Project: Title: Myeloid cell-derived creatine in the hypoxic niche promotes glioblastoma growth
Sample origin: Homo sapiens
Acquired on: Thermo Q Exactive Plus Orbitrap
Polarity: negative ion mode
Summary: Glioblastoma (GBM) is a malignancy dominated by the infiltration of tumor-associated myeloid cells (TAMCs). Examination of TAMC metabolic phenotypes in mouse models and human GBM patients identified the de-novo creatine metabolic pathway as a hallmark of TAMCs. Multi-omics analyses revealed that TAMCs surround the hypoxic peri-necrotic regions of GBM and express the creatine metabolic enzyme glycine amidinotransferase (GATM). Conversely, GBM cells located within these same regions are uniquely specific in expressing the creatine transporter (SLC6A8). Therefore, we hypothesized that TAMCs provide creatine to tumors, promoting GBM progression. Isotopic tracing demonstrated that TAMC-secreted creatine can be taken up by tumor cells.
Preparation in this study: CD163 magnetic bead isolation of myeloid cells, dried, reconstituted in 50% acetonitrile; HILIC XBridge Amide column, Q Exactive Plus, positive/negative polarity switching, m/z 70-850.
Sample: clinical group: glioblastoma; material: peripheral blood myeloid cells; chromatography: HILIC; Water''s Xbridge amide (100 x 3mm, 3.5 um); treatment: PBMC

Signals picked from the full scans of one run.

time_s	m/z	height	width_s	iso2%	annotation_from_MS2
178	61.0180	2.6e6	36	-
178	785.4794	8.6e5	11	34
178	420.2510	8.2e5	9	-
178	134.0473	5.7e5	108	-	C5H4N5-
178	265.0749	5.6e5	24	-
178	437.2411	3.8e5	13	-
180	60.0171	4.4e6	13	-
180	172.9915	7.1e5	11	-
180	658.5189	4.9e5	9	-
181	283.2644	8.9e6	7	-
181	281.2488	4.2e6	7	-
181	303.2332	2.0e6	5	-
181	305.2488	6.5e5	7	-
181	61.9882	3.2e5	15	-
183	445.1873	1.1e7	7	3
183	279.2331	6.3e6	7	-
183	60.0171	4.8e6	13	-
183	421.1430	1.3e6	7	29
183	116.0717	1.0e6	84	-	C5H10NO2-
185	255.2331	1.5e7	8	1
185	315.2544	5.5e5	8	-
185	630.4880	3.3e5	8	-
185	165.0559	3.2e5	8	-
185	353.2102	3.1e5	8	-
187	88.0406	1.5e6	13	-
187	253.2174	6.7e5	8	-
191	60.0172	3.6e6	11	-
191	227.2018	4.1e5	9	-
194	89.0246	1.9e6	9	-
194	88.0406	1.6e6	15	-
194	120.0383	1.3e6	15	-
194	488.2378	5.3e5	9	-
196	112.9856	4.3e7	10	-
196	226.9785	2.9e6	8	-
196	68.9958	2.0e6	8	-
196	248.9604	9.6e5	8	-
196	285.0316	5.8e5	8	-
196	210.9627	5.2e5	10	-
196	264.9343	5.0e5	8	-
196	194.9887	4.4e5	10	-
200	126.9050	1.7e7	7	-
200	60.0171	4.1e6	25	-
200	380.7144	5.6e5	9	-
202	89.0247	1.9e6	21	-
202	130.0873	1.2e6	15	-	C6H12NO2-
202	112.0516	1.1e6	32	-
208	92.0346	9.5e5	9	-
208	203.0021	3.8e5	9	-
212	88.0406	1.5e6	13	-
212	269.1394	3.2e5	8	-
214	60.0171	4.1e6	34	-
214	114.9972	5.1e5	9	-
214	447.1347	4.3e5	7	-
214	173.0043	3.7e5	33	-
214	137.0244	3.6e5	7	-
214	842.5981	3.3e5	7	-
215	165.0194	4.1e5	34	-
217	214.9882	7.9e5	7	-
217	239.0327	5.5e5	7	-
217	61.9882	3.8e5	21	-
219	211.0105	3.3e6	6	10
219	112.0516	1.2e6	27	-
219	186.9660	9.9e5	8	-
219	188.9630	4.1e5	8	-
223	143.1078	2.8e7	8	-	C8H15O2-
223	203.1290	4.4e5	6	-
223	241.0848	4.2e5	6	-
223	253.1447	3.1e5	6	-
225	120.0383	1.3e6	32	-
225	208.9347	4.2e5	35	-
227	130.0873	1.3e6	17	-
227	116.0717	9.2e5	45	-	C5H10NO2-
227	83.0254	7.5e5	25	-
231	92.0346	9.0e5	8	-
237	188.9517	4.2e6	8	-
237	190.9487	2.5e6	8	-
237	129.0558	9.2e5	8	-
237	192.9457	4.0e5	8	-
238	61.9882	2.2e6	6	-
238	578.3476	6.0e5	6	-
240	114.0560	8.2e5	83	-
242	130.0873	1.4e6	13	-
242	92.0346	1.1e6	46	-
242	116.0717	9.9e5	27	-	C5H10NO2-
244	61.9882	4.0e6	13	-
244	146.9660	2.3e6	15	-
244	88.0406	1.6e6	46	-
244	209.9491	7.8e5	10	15
244	134.8947	6.7e5	15	-
244	162.9400	3.3e5	15	-
246	89.0247	2.0e6	33	-
246	134.0473	5.2e5	83	-	C5H4N5-
248	60.0171	3.9e6	19	-
252	60.0171	3.9e6	17	-
258	89.0246	2.0e6	25	-	C3H5O3-
260	61.0180	2.3e6	6	-
260	112.0518	1.1e6	12	-
269	120.0383	1.3e6	18	-
271	88.0406	1.5e6	27	-
277	115.0037	4.3e5	14	-	C4H3O4-
283	120.0383	1.2e6	21	-
288	92.0346	9.2e5	12	-
288	129.0194	4.9e5	12	-	C5H5O4-
290	60.0171	4.0e6	29	-
290	61.0180	2.4e6	15	-
290	83.0254	7.5e5	29	-
290	73.0296	4.2e5	331	3
292	112.0516	1.2e6	40	-
298	88.0406	1.4e6	13	-
298	84.0094	3.1e5	29	-
302	60.0171	3.7e6	15	-
302	130.0873	1.2e6	29	-	C6H12NO2-
304	92.0346	9.4e5	17	-
306	78.9191	9.4e5	7	-
307	61.0180	2.3e6	11	-
307	88.0406	1.4e6	10	-
313	80.9171	1.1e6	19	-
313	78.9191	1.1e6	14	-
313	121.0295	8.7e5	37	-
317	120.0383	1.4e6	31	-
317	92.0346	9.8e5	14	-
321	61.0180	2.4e6	21	-
321	112.0516	1.1e6	12	-
323	88.0406	1.5e6	17	-
323	83.0254	8.5e5	35	-
323	128.0353	5.3e5	41	-
325	92.0346	1.0e6	6	-
325	112.0518	1.0e6	8	-
327	130.0873	1.3e6	8	-
329	60.0171	3.7e6	8	-
331	114.0560	7.9e5	19	-
337	60.0171	3.9e6	12	-
337	88.0406	1.6e6	10	-
337	116.0717	9.1e5	14	-	C5H10NO2-
341	60.0172	3.8e6	12	-
341	112.0516	1.0e6	71	-
342	88.0406	1.6e6	6	-
342	96.9696	4.7e5	29	-
344	128.0354	5.7e5	24	-
344	111.0200	3.3e5	199	-
346	60.0171	3.8e6	8	-
346	130.0874	1.3e6	20	-	C6H12NO2-
348	61.9882	4.5e5	59	-
352	87.0090	5.1e5	8	-
356	92.0346	1.3e6	23	-
360	73.0296	4.2e5	51	-
360	142.9986	3.7e5	10	-
362	226.9965	4.5e6	30	-
362	208.9859	1.7e6	33	31
362	87.0090	8.7e5	16	-
362	74.0249	3.7e5	176	-
364	173.0092	5.8e5	32	-	Dehydroascorbic acid, C6H6O6 [M-H]-
370	60.0171	3.6e6	12	-
372	96.9696	6.4e5	10	-
376	61.0181	2.3e6	8	-
376	88.0406	2.0e6	39	-
376	120.0383	1.4e6	18	-
376	116.0717	1.1e6	22	-	C5H10NO2-
378	89.0247	2.9e6	31	-	C3H5O3-
380	60.0171	3.9e6	16	2
382	128.0354	6.3e5	38	-
384	88.0406	2.0e6	24	-
384	96.9696	8.8e5	12	-
386	217.0031	1.3e6	79	1
386	83.0254	7.6e5	18	-
386	134.0473	5.7e5	108	-	C5H4N5-
386	126.9051	3.6e5	10	-
388	60.0171	3.8e6	8	-
390	130.0874	1.5e6	47	-	C6H12NO2-
390	137.0357	4.6e5	14	-
390	201.0256	3.8e5	75	-
394	119.0350	2.9e7	20	-
394	60.0171	3.8e6	14	-
394	89.0247	3.3e6	18	-
394	116.0717	1.1e6	24	-	C5H10NO2-
394	114.0560	1.0e6	65	-	C5H8NO2-
394	111.0200	4.6e5	65	-
394	165.0194	3.6e5	152	-
396	134.8947	2.4e6	8	-
396	96.9696	2.2e6	20	34
396	228.9935	2.2e6	8	-
396	92.0346	1.7e6	45	-
396	173.0043	8.6e5	12	-
396	136.8917	6.7e5	8	-
396	92.9280	5.5e5	6	-
396	227.9998	4.6e5	8	-
396	94.9250	3.9e5	6	-
400	208.9347	7.9e5	12	-
400	132.9464	5.9e5	12	-
400	128.8922	3.9e5	18	-
402	94.9905	2.9e6	6	-
402	130.9573	8.0e5	42	-
404	70.9461	1.0e6	8	-
404	72.9432	7.5e5	8	-
406	60.0171	2.4e6	16	-
406	108.9019	2.0e6	24	-
406	61.0180	1.9e6	12	-
406	110.8990	1.5e6	36	-
406	87.9729	6.4e5	8	-
410	94.9905	7.2e6	10	-
415	94.9905	8.5e6	16	-
415	72.9432	1.4e6	12	-
415	89.9698	7.1e5	22	-
415	123.9493	3.3e5	20	-
417	96.9874	2.9e6	28	-
421	70.9461	2.2e6	18	-
421	164.0121	1.9e6	14	37
421	72.9432	1.5e6	12	-
421	129.0387	1.2e6	16	15
421	140.9760	1.1e6	20	-
421	142.9730	1.1e6	20	-
421	87.9729	1.0e6	16	-
421	126.9051	8.9e5	8	-
421	195.9763	8.5e5	18	-
421	193.9792	6.5e5	20	-
421	568.7742	5.5e5	8	-
421	356.9833	4.8e5	14	-
421	197.9733	4.4e5	20	-
421	329.4832	4.3e5	16	-
421	462.9897	3.7e5	14	-
421	409.9868	3.7e5	16	-
421	355.9848	3.7e5	16	-
421	125.9464	3.6e5	20	-
421	144.9700	3.5e5	20	-
421	74.9403	3.3e5	18	-
421	301.9828	3.2e5	18	-
423	128.0354	2.7e7	18	2	C5H6NO3-
423	89.0247	7.7e6	28	-
423	117.0194	1.5e6	22	5	C4H5O4-
423	108.9020	1.2e6	12	-
423	144.0303	5.0e5	18	-
423	80.9752	4.4e5	24	-
423	125.0012	3.8e5	18	-
425	116.0354	9.7e5	28	-
425	142.0510	8.9e5	36	-
425	158.0823	6.7e5	38	-
425	144.0667	4.2e5	52	-	C6H10NO3-
425	130.0510	3.6e5	54	-	C5H8NO3-
427	92.0346	4.6e6	36	-
427	60.0171	3.1e6	12	-
427	108.9019	2.0e6	14	-
427	92.9280	1.5e6	18	-
427	87.0090	6.9e5	40	-
427	129.0558	6.3e5	92	-
427	75.0089	6.1e5	38	-
429	94.9251	1.0e6	12	-
429	105.0192	4.7e5	24	-	C3H5O4-
429	101.0243	3.8e5	86	-	C4H5O3-
429	134.8947	3.7e5	6	-
431	119.0350	2.7e7	10	-
431	88.0407	2.6e6	10	-
431	96.9697	2.1e6	8	-
431	114.0561	1.1e6	12	-	C5H8NO2-
431	116.9726	9.5e5	22	-
431	132.9465	8.4e5	22	-
431	134.0473	5.1e5	12	-	C5H4N5-
431	128.8922	4.0e5	14	107
433	130.0874	1.5e6	16	-	C6H12NO2-
435	160.8421	1.6e6	8	-
435	162.8392	1.4e6	8	-
435	134.8948	8.2e5	16	-
435	197.8081	6.2e5	12	-
435	195.8110	5.3e5	12	-
435	175.0014	4.7e5	10	-
435	164.8362	4.2e5	8	-
437	226.9966	5.0e6	14	31
437	173.0044	1.2e6	12	-
437	132.9544	4.7e5	18	-
437	61.9883	4.6e5	118	-
437	164.0719	3.6e5	18	-	C9H11NO2 [M-H]-
439	119.0350	2.9e7	16	-
439	60.0171	3.8e6	10	-
439	96.9696	2.9e6	18	33
439	61.0180	2.2e6	18	-
439	116.0718	1.2e6	20	-	C5H10NO2-
439	111.0200	5.9e5	32	-
439	83.0254	5.3e5	30	-
439	103.0400	3.1e5	10	-
441	89.0247	4.4e7	6	1
441	187.0421	3.5e6	8	-
441	114.0561	1.3e6	10	-
441	208.9348	1.1e6	22	-
441	186.0457	8.6e5	8	-
441	74.0249	6.0e5	30	-
441	210.9318	3.8e5	22	-
441	171.0276	3.5e5	8	-
443	60.0171	3.6e6	8	-
443	61.0180	2.0e6	10	-
445	130.0874	2.0e6	18	-	C6H12NO2-
449	197.8081	1.2e6	8	-
449	195.8110	8.5e5	8	-
449	199.8051	6.0e5	8	-
449	189.0407	5.2e5	8	-
451	105.0193	4.6e6	12	1	C3H5O4-
451	165.0194	2.7e6	8	-
451	91.0038	2.0e6	6	-
451	142.9753	1.7e6	14	7
451	127.0013	1.6e6	14	-
451	112.9856	3.8e5	70	-
451	202.9876	3.5e5	12	-
453	134.0473	5.1e5	22	-	C5H4N5-
457	61.0180	1.8e6	10	-
457	197.8081	1.1e6	8	-
457	162.8393	8.9e5	8	-
457	195.8111	8.1e5	8	-
457	160.8421	8.0e5	12	-
457	199.8052	4.9e5	8	-
463	130.0874	1.9e6	20	-	C6H12NO2-
463	116.0717	1.1e6	36	-	C5H10NO2-
463	112.0517	7.3e5	46	-
463	74.0249	5.8e5	145	-
463	160.0616	3.8e5	10	-
465	119.0350	2.8e7	30	-
465	92.0346	3.4e6	42	-
465	83.0254	5.8e5	44	-
469	105.0193	1.5e6	26	-	C3H5O4-
471	201.0256	3.5e5	70	-
473	217.0031	1.8e6	78	-
473	137.0357	4.9e5	10	-
477	112.0516	8.1e5	10	-
477	134.0473	5.9e5	106	-	C5H4N5-
477	111.0200	5.8e5	146	-
479	165.0194	7.8e5	10	-
485	208.9860	1.1e6	56	-
485	210.9830	3.9e5	38	-
487	119.0350	2.9e7	10	-
489	60.0171	3.9e6	44	-
491	112.0517	7.4e5	20	-
493	61.0182	2.0e6	8	-
497	119.0350	3.0e7	16	-
497	96.9696	1.9e6	14	-
497	105.0192	6.6e5	14	-	C3H5O4-
499	146.0459	5.7e5	10	-
503	116.0717	1.6e6	26	-	C5H10NO2-
505	130.0874	1.7e6	14	-	C6H12NO2-
505	120.0383	1.5e6	26	-
505	112.0516	7.7e5	22	-
507	96.9696	2.0e6	8	-
509	92.0346	3.3e6	32	-
509	88.0406	2.3e6	82	-
511	105.0192	6.6e5	82	-	C3H5O4-
513	124.0074	4.4e7	10	4
513	249.0221	1.4e6	8	-
513	286.9780	5.9e5	12	-
513	221.9845	5.8e5	12	-
513	206.0106	4.6e5	12	-
513	271.0040	3.7e5	10	-
513	125.0068	3.1e5	10	-
515	60.0171	4.0e6	24	-
515	237.0915	3.1e6	10	5
515	165.0194	2.2e6	32	-
517	223.0201	3.1e5	8	-
519	96.9696	1.8e6	16	-
521	114.0560	1.6e6	62	-
525	135.0299	1.4e6	10	-
529	89.0247	5.7e6	22	-
529	60.0171	3.9e6	8	-
529	130.0874	1.8e6	26	-	C6H12NO2-
531	142.9986	8.1e5	10	-
531	112.0516	7.9e5	18	-
533	226.9965	9.8e6	12	31
533	175.0249	9.6e6	10	1	C6H7O6-
533	60.0171	4.0e6	10	-
533	208.9859	3.2e6	12	32
533	173.0093	1.8e6	12	-	Dehydroascorbic acid, C6H6O6 [M-H]-
533	116.0717	1.2e6	22	-	C5H10NO2-
533	174.0171	4.9e5	12	-
533	99.0086	4.3e5	12	-
533	226.0125	4.2e5	12	-
533	129.0194	3.7e5	16	-	C5H5O4-
533	191.0199	3.0e5	12	-	C6H7O7-
535	92.0346	2.9e6	34	-
539	60.0171	3.7e6	8	-
539	61.0180	2.4e6	64	-
539	128.0354	1.5e6	14	-
541	96.9696	1.8e6	8	-
541	61.9882	4.7e5	10	-
543	228.0814	4.0e5	10	-
543	125.0179	3.4e5	12	-
549	116.0717	1.3e6	16	-
549	112.0516	8.8e5	22	-
551	128.0353	1.4e6	20	-
553	103.0036	4.4e5	10	-
557	208.9347	3.9e5	36	-
557	108.9019	3.5e5	8	-
557	175.0249	3.1e5	8	-
559	120.0383	1.4e6	26	-
561	96.9696	1.9e6	24	-
561	160.8421	1.8e6	12	-
561	162.8392	1.8e6	12	-
561	130.0874	1.7e6	16	-	C6H12NO2-
561	197.8080	4.8e5	8	-
563	89.0247	5.0e6	14	-
563	195.8109	4.1e5	8	-
571	108.0124	1.2e6	10	-
573	89.0247	5.0e6	8	-
573	116.0717	1.2e6	10	-	C5H10NO2-
575	88.0406	2.8e6	23	-
577	130.0874	1.8e6	19	-	C6H12NO2-
579	128.0354	1.4e6	29	-
